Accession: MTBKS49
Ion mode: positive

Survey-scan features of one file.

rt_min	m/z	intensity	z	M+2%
1.36	115.966	8.4e1	-	-
1.37	451.991	6.1e1	-	-
1.37	134.047	5.2e1	-	-
1.37	382.985	5.2e1	-	-
1.37	392.991	4.6e1	-	-
1.38	271.973	5.4e1	-	-
1.38	154.972	4.7e1	-	-
1.39	287.975	1.0e2	-	-
1.39	452.998	8.4e1	-	-
1.39	147.943	4.9e1	-	-
1.39	119.018	4.7e1	-	-
1.40	104.055	8.1e1	-	-
1.40	629.998	6.0e1	-	-
1.40	330.123	5.9e1	-	-
1.41	133.034	1.9e2	-	-
1.41	340.084	1.8e2	-	-
1.41	308.979	6.4e1	-	-
1.42	587.110	4.8e1	-	-
1.43	291.974	1.3e2	-	-
1.44	233.061	1.4e2	-	-
1.44	162.024	8.7e1	-	-
1.44	801.069	8.2e1	1	54
1.44	628.003	6.9e1	-	-
1.44	1240.120	6.3e1	-	-
1.45	308.609	7.8e1	-	-
1.45	308.517	7.1e1	-	-
1.46	487.025	1.8e2	-	-
1.46	294.963	1.2e2	-	-
1.46	292.982	6.2e1	-	-
1.46	1238.120	5.6e1	-	-
1.46	204.967	4.6e1	-	-
1.46	309.350	4.7e1	-	-
1.47	289.982	2.4e2	1	-
1.47	665.178	1.8e2	1	16
1.47	482.113	1.4e2	1	-
1.47	287.972	1.1e2	-	-
1.47	186.984	6.3e1	-	-
1.47	568.873	6.3e1	-	-
1.47	251.071	5.8e1	-	-
1.47	570.876	5.4e1	-	-
1.47	566.874	5.0e1	-	-
1.48	497.976	9.9e1	-	-
1.48	277.031	9.4e1	-	-
1.48	524.063	8.1e1	-	-
1.48	428.036	6.9e1	-	-
1.48	116.069	4.7e1	-	-
1.49	664.125	2.2e2	-	-
1.49	123.057	8.3e1	-	-
1.49	542.077	7.8e1	-	-
1.49	428.041	7.3e1	-	-
1.49	424.975	5.5e1	-	-
1.50	230.992	8.0e1	-	-
1.50	542.068	7.5e1	-	-
1.50	422.972	6.5e1	-	-
1.50	175.026	6.5e1	-	-
1.50	407.023	6.1e1	-	-
1.50	564.903	6.0e1	-	-
1.50	215.019	5.9e1	-	-
1.50	358.943	5.3e1	-	-
1.50	450.946	5.0e1	-	-
1.50	451.984	4.7e1	-	-
1.50	813.887	4.5e1	-	-
1.51	441.987	1.9e2	-	-
1.51	444.981	1.4e2	-	-
1.51	361.955	1.0e2	-	-
1.51	433.983	1.0e2	1	31
1.51	215.016	5.7e1	-	-
1.51	654.045	4.6e1	-	-
1.51	111.009	8.0e1	-	-
1.51	489.982	5.3e1	-	-
1.51	426.977	5.0e1	-	-
1.51	591.978	4.5e1	-	-
1.52	445.992	1.4e2	-	-
1.52	465.976	1.2e2	-	-
1.52	157.015	1.2e2	-	-
1.52	147.031	9.9e1	-	-
1.52	692.010	8.7e1	1	-
1.52	603.049	7.1e1	-	-
1.52	606.059	6.8e1	-	-
1.52	810.897	4.7e1	-	-
1.53	691.015	1.6e2	-	-
1.53	734.045	1.3e2	-	-
1.53	467.973	1.2e2	-	-
1.53	447.985	7.7e1	-	-
1.53	461.975	7.6e1	-	-
1.53	469.979	7.4e1	-	-
1.53	679.008	6.4e1	1	102
1.53	1101.176	6.3e1	-	-
1.53	1052.933	4.6e1	-	-
1.54	570.116	9.3e1	1	-
1.54	464.973	8.7e1	-	-
1.54	584.125	8.2e1	-	-
1.54	925.041	7.0e1	-	-
1.54	921.038	6.1e1	1	-
1.54	504.169	5.3e1	-	-
1.55	1424.013	1.2e2	1	-
1.55	447.004	9.7e1	-	-
1.55	1365.090	9.2e1	1	64
1.55	715.195	7.4e1	1	-
1.55	1056.910	6.0e1	-	-
